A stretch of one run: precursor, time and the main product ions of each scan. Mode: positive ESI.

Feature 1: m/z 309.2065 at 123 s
151.096 = 100, 275.226 = 85, 195.100 = 81, 136.962 = 78, 307.153 = 74, 275.097 = 69, 123.086 = 68, 211.142 = 66, 229.074 = 66, 96.091 = 64, 281.044 = 64, 292.160 = 64, 272.092 = 63, 275.198 = 62, 281.158 = 62, 133.083 = 60, 163.066 = 60, 155.113 = 59, 195.067 = 59, 238.080 = 58, 287.982 = 58, 207.134 = 57, 245.146 = 56, 249.109 = 55, 267.202 = 55, 265.187 = 54, 269.077 = 54, 97.060 = 53, 189.126 = 53, 220.068 = 53, 281.088 = 53, 275.173 = 52, 293.201 = 52, 136.065 = 50, 307.216 = 50, 193.123 = 49

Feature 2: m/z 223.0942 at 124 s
223.094 = 100, 143.106 = 22, 155.066 = 17, 216.980 = 17, 99.044 = 16, 199.058 = 16, 182.993 = 15, 119.096 = 15, 165.996 = 15, 175.972 = 15, 95.086 = 14, 165.058 = 14, 109.097 = 14, 162.027 = 14, 181.083 = 14, 189.006 = 13, 165.083 = 13, 122.974 = 13, 182.125 = 13, 97.066 = 12, 141.957 = 12, 149.026 = 12, 215.054 = 12, 179.066 = 11, 97.965 = 11, 176.030 = 10, 183.098 = 10, 163.117 = 10, 149.059 = 10, 177.090 = 10, 183.068 = 10, 148.939 = 5, 159.115 = 5, 195.070 = 5, 202.081 = 4, 175.161 = 4

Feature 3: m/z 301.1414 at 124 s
301.139 = 100, 137.060 = 94, 282.159 = 67, 207.072 = 62, 241.120 = 62, 232.057 = 61, 183.097 = 58, 136.054 = 58, 241.043 = 55, 282.089 = 55, 283.024 = 53, 219.102 = 52, 229.978 = 52, 157.040 = 50, 151.074 = 49, 84.087 = 48, 269.073 = 48, 280.019 = 48, 136.114 = 47, 139.075 = 47, 225.117 = 46, 265.239 = 44, 268.073 = 44, 187.076 = 43, 225.090 = 43, 149.060 = 43, 267.172 = 43, 211.183 = 42, 257.223 = 42, 283.185 = 42, 215.025 = 41, 107.088 = 40, 264.945 = 39, 283.118 = 39, 127.037 = 38, 185.987 = 37

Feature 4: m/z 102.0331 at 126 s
79.017 = 100, 88.025 = 42, 97.027 = 36, 84.963 = 34, 92.109 = 24, 100.034 = 9

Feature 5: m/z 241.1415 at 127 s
241.143 = 100, 123.119 = 39, 181.122 = 35, 220.114 = 30, 183.099 = 30, 127.070 = 29, 205.126 = 26, 137.057 = 26, 200.206 = 25, 207.142 = 25, 136.037 = 25, 223.122 = 24, 201.034 = 23, 212.082 = 22, 235.046 = 22, 199.128 = 21, 218.047 = 21, 137.099 = 20, 239.250 = 20, 203.038 = 20, 162.947 = 19, 181.053 = 19, 115.076 = 18, 159.112 = 18, 163.079 = 18, 192.041 = 18, 90.062 = 18, 181.084 = 18, 155.069 = 17, 225.108 = 17, 139.113 = 17, 223.051 = 16, 176.160 = 15, 215.046 = 15, 125.090 = 15, 225.145 = 15

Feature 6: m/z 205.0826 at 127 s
205.083 = 100, 187.098 = 43, 193.099 = 42, 105.069 = 39, 158.026 = 38, 174.071 = 36, 141.095 = 35, 172.047 = 34, 97.068 = 31, 179.037 = 31, 178.131 = 30, 187.152 = 29, 115.078 = 28, 186.093 = 27, 178.053 = 26, 187.033 = 25, 130.082 = 24, 189.107 = 22, 176.971 = 21, 111.041 = 20, 199.128 = 18, 179.122 = 15, 158.004 = 14, 186.986 = 12, 169.087 = 6

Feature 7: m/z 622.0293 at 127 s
622.026 = 100, 226.955 = 23, 303.087 = 23, 276.081 = 22, 613.063 = 22, 351.976 = 21, 247.127 = 21, 540.005 = 21, 327.165 = 20, 365.194 = 20, 199.058 = 20, 421.166 = 20, 498.178 = 20, 379.097 = 19, 131.084 = 19, 291.010 = 19, 381.200 = 19, 477.980 = 19, 227.121 = 18, 319.178 = 18, 403.103 = 18, 383.102 = 18, 391.174 = 17, 339.132 = 17, 406.964 = 17, 397.146 = 16, 384.090 = 16, 478.785 = 16, 331.955 = 15, 345.129 = 15, 415.024 = 15, 427.152 = 15, 291.156 = 14, 321.166 = 14, 351.131 = 14, 297.132 = 14

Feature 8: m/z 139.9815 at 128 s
139.983 = 100, 121.033 = 28, 121.968 = 27, 82.027 = 23, 109.041 = 20, 118.048 = 20, 98.955 = 19, 113.100 = 18, 123.081 = 17, 126.037 = 16, 98.109 = 14, 91.053 = 14, 113.967 = 14, 115.971 = 13, 114.971 = 13, 126.961 = 12, 93.069 = 12, 105.071 = 10, 95.085 = 9, 122.969 = 5

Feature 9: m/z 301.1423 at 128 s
137.061 = 100, 301.139 = 64, 265.150 = 52, 268.070 = 50, 283.157 = 48, 125.057 = 47, 278.043 = 45, 288.711 = 44, 218.012 = 44, 219.037 = 43, 259.085 = 42, 165.081 = 42, 101.057 = 41, 263.042 = 41, 285.008 = 40, 102.058 = 39, 223.137 = 39, 299.233 = 39, 254.142 = 38, 110.102 = 37, 140.076 = 36, 163.117 = 36, 183.092 = 36, 281.134 = 36, 284.203 = 35, 283.094 = 34, 97.064 = 33, 101.073 = 33, 186.967 = 32, 227.052 = 31, 249.056 = 30, 181.160 = 30, 295.001 = 30, 123.082 = 29, 265.268 = 29, 209.131 = 28

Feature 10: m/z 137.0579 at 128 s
137.059 = 100, 81.072 = 38, 79.053 = 32, 111.084 = 29, 91.054 = 27, 120.044 = 27, 119.085 = 26, 109.063 = 24, 106.979 = 23, 95.012 = 21

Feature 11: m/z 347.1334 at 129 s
185.082 = 100, 186.082 = 32, 151.041 = 26, 99.060 = 25, 154.062 = 25, 214.082 = 25, 170.056 = 23, 189.104 = 23, 210.026 = 22, 111.084 = 21, 187.087 = 21, 177.055 = 21, 309.198 = 21, 213.012 = 21, 144.097 = 20, 183.098 = 19, 205.080 = 19, 151.072 = 18, 193.994 = 18, 225.143 = 18, 241.070 = 18, 328.998 = 18, 211.162 = 17, 217.088 = 17, 99.040 = 17, 223.096 = 17, 299.137 = 16, 125.059 = 15, 174.071 = 15, 331.190 = 15, 304.091 = 15, 183.213 = 13, 321.006 = 13, 271.138 = 13, 185.113 = 13, 334.967 = 13

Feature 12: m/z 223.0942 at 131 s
223.096 = 100, 133.087 = 25, 116.057 = 23, 134.099 = 23, 207.132 = 22, 97.099 = 22, 163.077 = 21, 151.116 = 21, 113.965 = 19, 211.062 = 19, 149.014 = 19, 205.122 = 18, 171.104 = 18, 161.133 = 17, 165.090 = 17, 187.109 = 17, 188.092 = 17, 198.962 = 17, 189.088 = 15, 95.086 = 15, 165.047 = 15, 186.123 = 15, 206.009 = 15, 163.107 = 14, 153.087 = 14, 123.042 = 13, 141.958 = 12, 159.966 = 12, 207.072 = 12, 210.020 = 11, 179.820 = 6, 180.861 = 5

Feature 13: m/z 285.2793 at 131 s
285.280 = 100, 155.108 = 63, 103.073 = 50, 182.122 = 41, 273.152 = 40, 141.091 = 38, 227.210 = 36, 132.110 = 35, 95.088 = 35, 159.120 = 32, 283.155 = 32, 231.104 = 31, 252.165 = 31, 239.034 = 30, 217.033 = 30, 99.121 = 29, 271.155 = 28, 165.091 = 27, 199.030 = 27, 225.129 = 27, 263.081 = 27, 134.987 = 26, 229.107 = 26, 98.107 = 25, 252.980 = 25, 208.031 = 25, 227.123 = 25, 243.007 = 25, 267.234 = 25, 137.132 = 24, 168.075 = 24, 189.053 = 24, 247.011 = 24, 249.040 = 24, 258.257 = 24, 135.047 = 23

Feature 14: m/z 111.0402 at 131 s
87.009 = 100, 88.021 = 82, 96.009 = 82, 77.998 = 81, 99.013 = 36, 102.980 = 8

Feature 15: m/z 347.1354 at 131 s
185.080 = 100, 155.108 = 43, 125.102 = 40, 196.087 = 39, 187.092 = 37, 319.189 = 36, 203.051 = 35, 257.076 = 35, 313.204 = 34, 107.049 = 33, 156.986 = 33, 207.066 = 33, 157.120 = 32, 221.072 = 31, 292.154 = 31, 291.149 = 30, 281.061 = 30, 110.037 = 29, 153.057 = 29, 186.081 = 29, 221.149 = 29, 303.063 = 28, 223.997 = 28, 299.072 = 28, 179.034 = 27, 268.917 = 26, 297.095 = 26, 324.084 = 26, 295.015 = 25, 131.082 = 25, 263.074 = 25, 212.158 = 24, 237.975 = 24, 261.063 = 24, 266.221 = 24, 97.062 = 23

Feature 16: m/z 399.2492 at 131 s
225.109 = 100, 199.071 = 59, 379.162 = 47, 239.122 = 43, 383.206 = 41, 336.049 = 40, 354.200 = 39, 309.101 = 37, 343.083 = 37, 397.151 = 37, 315.156 = 37, 383.171 = 37, 169.043 = 36, 329.110 = 36, 227.120 = 35, 300.170 = 35, 184.067 = 34, 281.945 = 34, 299.162 = 34, 292.161 = 32, 297.235 = 32, 237.056 = 31, 254.095 = 31, 266.153 = 30, 267.120 = 30, 267.166 = 30, 383.311 = 30, 127.037 = 28, 331.857 = 28, 167.076 = 28, 230.029 = 28, 301.083 = 28, 340.052 = 28, 239.084 = 27, 355.151 = 26, 255.030 = 26

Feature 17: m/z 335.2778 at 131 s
195.119 = 100, 295.982 = 77, 175.101 = 76, 261.992 = 67, 293.184 = 67, 169.082 = 65, 205.057 = 64, 151.077 = 61, 243.056 = 61, 253.012 = 61, 323.343 = 61, 335.281 = 61, 165.081 = 60, 199.061 = 59, 209.117 = 57, 163.044 = 54, 203.063 = 53, 168.090 = 52, 89.059 = 51, 293.001 = 49, 173.018 = 48, 315.089 = 48, 219.971 = 46, 333.165 = 46, 320.298 = 45, 211.076 = 43, 316.099 = 43, 283.091 = 42, 251.018 = 40, 257.063 = 37, 312.044 = 37, 209.048 = 36, 225.096 = 36, 97.062 = 35, 309.048 = 34, 317.118 = 34

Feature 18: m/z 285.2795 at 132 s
255.059 = 100, 267.169 = 96, 244.157 = 92, 199.111 = 90, 168.147 = 88, 209.027 = 87, 133.060 = 83, 133.104 = 82, 207.000 = 82, 266.075 = 82, 261.243 = 81, 173.154 = 78, 241.039 = 78, 101.059 = 75, 223.159 = 75, 227.122 = 74, 209.194 = 73, 107.088 = 71, 164.053 = 71, 224.991 = 70, 262.011 = 70, 265.148 = 70, 269.184 = 70, 146.049 = 69, 245.065 = 69, 261.066 = 69, 141.094 = 67, 165.091 = 67, 199.032 = 67, 109.101 = 66, 183.036 = 66, 221.004 = 66, 233.066 = 66, 149.092 = 65, 221.202 = 64, 198.147 = 62

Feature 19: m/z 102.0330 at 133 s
79.020 = 100, 88.026 = 94, 100.032 = 92, 97.029 = 66, 84.957 = 62

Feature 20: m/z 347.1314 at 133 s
185.082 = 100, 153.054 = 98, 151.092 = 52, 176.939 = 51, 85.102 = 49, 295.087 = 40, 345.213 = 40, 228.106 = 37, 287.085 = 36, 257.088 = 36, 328.159 = 36, 154.060 = 35, 331.201 = 34, 220.065 = 34, 129.091 = 33, 112.084 = 33, 164.055 = 33, 123.082 = 32, 186.084 = 32, 311.124 = 32, 331.067 = 30, 233.078 = 30, 263.139 = 30, 275.104 = 30, 281.104 = 30, 331.306 = 30, 167.123 = 29, 233.109 = 29, 305.131 = 29, 203.174 = 28, 267.052 = 28, 195.100 = 28, 155.061 = 27, 176.112 = 27, 110.037 = 26, 326.155 = 26

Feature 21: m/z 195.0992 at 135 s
195.098 = 100, 149.092 = 49, 184.078 = 46, 89.060 = 44, 139.055 = 44, 139.082 = 44, 149.065 = 44, 122.076 = 43, 109.065 = 38, 170.974 = 38, 153.050 = 37, 109.099 = 37, 152.962 = 36, 164.050 = 35, 133.084 = 34, 140.927 = 32, 172.020 = 32, 79.051 = 30, 176.078 = 30, 154.038 = 27, 176.934 = 26, 172.992 = 23, 97.989 = 22, 135.132 = 12

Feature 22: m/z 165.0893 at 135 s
165.088 = 100, 119.083 = 62, 99.013 = 41, 149.974 = 41, 151.042 = 39, 133.024 = 36, 84.961 = 35, 105.028 = 33, 107.088 = 33, 151.977 = 31, 140.982 = 30, 149.060 = 30, 122.107 = 29, 124.083 = 27, 120.090 = 26, 162.004 = 24, 147.973 = 21, 149.024 = 14, 154.065 = 13, 143.002 = 11, 123.058 = 7

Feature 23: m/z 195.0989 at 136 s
195.095 = 100, 107.071 = 42, 132.982 = 42, 89.059 = 40, 110.043 = 39, 164.020 = 39, 170.968 = 37, 151.074 = 37, 134.064 = 36, 176.067 = 35, 175.085 = 34, 137.057 = 33, 160.054 = 30, 97.062 = 27, 177.055 = 25, 155.071 = 25, 164.976 = 24, 92.053 = 23, 125.057 = 23, 153.089 = 22, 99.005 = 21, 164.040 = 14, 190.071 = 13, 163.974 = 7

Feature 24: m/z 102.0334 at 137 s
79.020 = 100, 88.024 = 89, 84.054 = 37, 84.957 = 24

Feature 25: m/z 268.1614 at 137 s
245.058 = 100, 252.045 = 89, 249.150 = 79, 125.035 = 77, 172.070 = 76, 246.147 = 72, 141.089 = 69, 227.197 = 67, 177.132 = 66, 232.147 = 65, 194.063 = 63, 231.146 = 63, 195.106 = 62, 147.117 = 61, 167.110 = 61, 229.222 = 59, 107.086 = 58, 165.004 = 57, 180.094 = 57, 249.115 = 57, 250.039 = 56, 125.102 = 55, 171.119 = 55, 191.034 = 55, 206.120 = 53, 193.095 = 52, 218.041 = 52, 207.139 = 51, 210.123 = 51, 85.098 = 49, 203.143 = 49, 172.989 = 48, 173.096 = 47, 189.126 = 47, 197.010 = 47, 251.169 = 47

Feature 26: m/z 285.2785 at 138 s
285.279 = 100, 217.027 = 43, 162.045 = 35, 235.086 = 32, 243.282 = 31, 173.154 = 31, 117.089 = 30, 196.165 = 30, 240.062 = 30, 249.150 = 30, 155.070 = 30, 199.086 = 30, 215.142 = 29, 265.009 = 29, 267.146 = 29, 109.063 = 28, 201.085 = 28, 131.107 = 28, 266.250 = 27, 133.101 = 26, 243.059 = 26, 265.249 = 26, 221.096 = 26, 243.248 = 26, 267.042 = 26, 265.109 = 25, 121.098 = 24, 163.010 = 24, 185.148 = 24, 266.007 = 24, 262.017 = 23, 219.049 = 23, 244.036 = 23, 205.122 = 22, 269.132 = 22, 270.952 = 22

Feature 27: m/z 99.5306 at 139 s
99.047 = 100, 98.511 = 72, 98.986 = 63, 99.078 = 63, 98.623 = 51

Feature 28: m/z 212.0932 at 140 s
212.094 = 100, 153.093 = 86, 133.058 = 69, 182.079 = 66, 180.132 = 65, 171.994 = 60, 123.042 = 58, 155.105 = 57, 111.045 = 56, 193.092 = 55, 148.117 = 54, 167.069 = 54, 169.087 = 54, 194.953 = 54, 100.048 = 53, 125.988 = 53, 165.052 = 52, 196.017 = 52, 93.073 = 51, 100.963 = 51, 107.106 = 51, 130.087 = 50, 107.083 = 48, 175.114 = 48, 193.156 = 47, 135.109 = 46, 193.017 = 46, 195.058 = 44, 125.055 = 44, 167.110 = 43, 193.059 = 42, 195.014 = 42, 167.015 = 34, 183.924 = 31, 159.077 = 25

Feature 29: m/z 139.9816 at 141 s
139.981 = 100, 116.968 = 78, 98.954 = 58, 121.972 = 48, 125.093 = 45, 112.078 = 43, 121.065 = 41, 95.085 = 39, 97.990 = 39, 95.109 = 35, 123.080 = 33, 97.068 = 31, 111.080 = 28, 137.057 = 27, 109.065 = 25, 89.918 = 21, 117.942 = 4

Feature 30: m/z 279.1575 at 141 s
149.024 = 100, 189.044 = 45, 259.072 = 44, 237.114 = 40, 206.089 = 40, 263.135 = 40, 137.099 = 39, 217.117 = 37, 221.084 = 37, 243.161 = 36, 158.974 = 34, 272.991 = 33, 245.115 = 33, 116.966 = 32, 119.083 = 32, 233.115 = 32, 157.045 = 31, 193.122 = 31, 215.144 = 30, 245.025 = 30, 262.191 = 30, 203.103 = 29, 220.065 = 29, 185.083 = 29, 187.100 = 29, 141.087 = 28, 170.060 = 28, 214.052 = 27, 215.874 = 27, 109.067 = 27, 182.888 = 26, 199.038 = 26, 249.043 = 26, 257.034 = 26, 150.088 = 26, 163.112 = 25

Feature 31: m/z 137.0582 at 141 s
137.058 = 100, 97.077 = 45, 95.084 = 39, 95.049 = 34, 113.033 = 28, 107.050 = 27, 98.006 = 13

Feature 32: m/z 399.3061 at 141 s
399.307 = 100, 199.070 = 72, 221.122 = 61, 219.891 = 49, 101.095 = 45, 196.954 = 45, 172.099 = 44, 279.058 = 44, 300.176 = 43, 231.037 = 41, 210.057 = 39, 201.037 = 39, 255.122 = 39, 267.075 = 39, 357.112 = 39, 176.080 = 38, 225.112 = 38, 236.151 = 38, 99.082 = 37, 186.120 = 36, 331.219 = 36, 211.084 = 35, 182.090 = 34, 212.094 = 34, 381.107 = 34, 233.039 = 33, 197.082 = 32, 241.148 = 32, 213.105 = 31, 223.090 = 31, 265.106 = 31, 353.022 = 30, 359.129 = 30, 181.056 = 29, 221.075 = 29, 239.120 = 29

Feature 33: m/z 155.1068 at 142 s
155.105 = 100, 145.070 = 40, 137.096 = 32, 109.103 = 31, 85.065 = 31, 116.033 = 28, 131.973 = 27, 123.981 = 26, 142.045 = 24, 96.091 = 23, 127.035 = 23, 99.042 = 21, 109.067 = 20, 138.090 = 19, 139.040 = 19, 113.960 = 19, 101.057 = 16, 119.083 = 15, 112.968 = 15, 123.044 = 15, 136.992 = 15, 153.060 = 14, 124.056 = 13, 95.086 = 12, 83.086 = 9, 145.149 = 5

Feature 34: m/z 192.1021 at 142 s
192.102 = 100, 149.966 = 48, 167.977 = 40, 182.066 = 25, 169.969 = 24, 133.104 = 23, 181.053 = 21, 137.971 = 21, 99.046 = 20, 114.101 = 20, 135.086 = 20, 105.056 = 19, 181.085 = 18, 160.046 = 18, 82.941 = 17, 141.929 = 16, 139.113 = 16, 154.972 = 15, 127.950 = 15, 150.969 = 15, 126.949 = 14, 144.097 = 14, 139.982 = 14, 98.967 = 13, 147.117 = 13, 151.037 = 13, 125.093 = 11, 166.099 = 4, 121.973 = 4, 166.193 = 3

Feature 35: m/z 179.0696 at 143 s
161.066 = 100, 135.116 = 78, 179.068 = 74, 143.961 = 56, 122.032 = 55, 115.984 = 49, 127.041 = 49, 157.973 = 48, 166.997 = 46, 145.053 = 44, 162.090 = 42, 146.061 = 41, 109.101 = 40, 144.061 = 39, 138.099 = 38, 165.996 = 38, 148.047 = 37, 134.009 = 36, 137.059 = 36, 119.107 = 35, 134.057 = 35, 121.065 = 33, 160.956 = 31, 162.052 = 29, 137.043 = 22

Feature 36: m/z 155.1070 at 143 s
109.101 = 100, 155.105 = 77, 95.086 = 59, 137.060 = 38, 127.082 = 34, 137.098 = 33, 148.040 = 33, 113.967 = 32, 123.042 = 32, 143.040 = 31, 93.071 = 31, 132.044 = 29, 99.045 = 28, 131.975 = 28, 138.097 = 28, 96.085 = 27, 127.003 = 26, 97.061 = 25, 109.076 = 25, 131.068 = 23, 111.080 = 22, 119.084 = 22, 119.100 = 22, 99.084 = 21, 109.906 = 21, 83.055 = 20, 100.082 = 20, 113.095 = 19, 153.126 = 17, 127.035 = 14, 87.042 = 13, 113.057 = 13, 118.977 = 12, 110.066 = 9, 138.141 = 6, 144.860 = 5

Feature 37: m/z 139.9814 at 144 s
139.981 = 100, 116.966 = 60, 95.087 = 55, 111.081 = 43, 109.041 = 41, 97.991 = 36, 96.079 = 33, 97.064 = 31, 126.958 = 31, 113.061 = 31, 98.956 = 30, 108.947 = 30, 130.044 = 30, 137.062 = 28, 121.030 = 25, 121.971 = 24, 79.055 = 20, 82.022 = 20, 111.047 = 16, 99.019 = 9

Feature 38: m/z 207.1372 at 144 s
149.100 = 100, 149.974 = 78, 110.002 = 72, 148.057 = 68, 159.042 = 67, 119.096 = 63, 131.048 = 62, 179.117 = 60, 201.178 = 59, 139.047 = 58, 127.113 = 57, 199.024 = 57, 125.055 = 56, 153.057 = 56, 166.099 = 56, 207.136 = 52, 149.060 = 51, 161.133 = 51, 171.098 = 50, 141.979 = 49, 173.132 = 49, 189.091 = 47, 173.099 = 46, 95.049 = 45, 165.111 = 44, 134.106 = 42, 174.995 = 42, 149.938 = 41, 146.085 = 35, 147.038 = 34, 165.042 = 26, 113.004 = 20, 175.077 = 12

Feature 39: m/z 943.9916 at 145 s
943.998 = 100, 620.994 = 26, 292.932 = 25, 303.118 = 24, 941.113 = 24, 766.123 = 23, 192.107 = 23, 423.090 = 23, 369.152 = 22, 149.092 = 21, 410.114 = 21, 706.179 = 21, 400.306 = 20, 324.248 = 19, 505.133 = 19, 276.068 = 19, 593.222 = 18, 663.095 = 18, 872.125 = 18, 355.972 = 17, 378.736 = 17, 630.881 = 17, 708.069 = 17, 397.954 = 17, 621.212 = 17, 203.052 = 16, 253.072 = 16, 321.997 = 16, 330.193 = 16, 474.064 = 16, 617.150 = 16, 340.737 = 16, 371.106 = 15, 607.146 = 15, 926.157 = 15, 161.057 = 15

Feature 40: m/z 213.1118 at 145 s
189.077 = 100, 205.060 = 99, 192.083 = 97, 123.084 = 96, 93.071 = 92, 109.066 = 91, 172.108 = 91, 211.047 = 84, 170.982 = 80, 134.106 = 78, 131.086 = 76, 169.082 = 76, 176.107 = 75, 177.042 = 75, 121.063 = 72, 149.026 = 72, 183.087 = 71, 192.102 = 68, 96.091 = 67, 95.049 = 66, 137.098 = 66, 139.089 = 66, 143.997 = 66, 188.965 = 64, 194.127 = 64, 105.069 = 63, 159.123 = 62, 177.116 = 62, 137.957 = 59, 137.056 = 58, 133.063 = 54, 201.001 = 53, 193.997 = 50, 195.102 = 43, 171.013 = 42, 171.112 = 42

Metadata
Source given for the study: environmental samples
Instrument: maXis
Study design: MS/MS data were collected from surfaces inside houses along a gradient of urbanization in the Amazon. Samples are from walls and floors in kitchens, bedrooms and living rooms of villages.
Material: house surface swab
Setting: houses along an urbanization gradient, Amazon
Study: Amazon urbanization - housing analysis
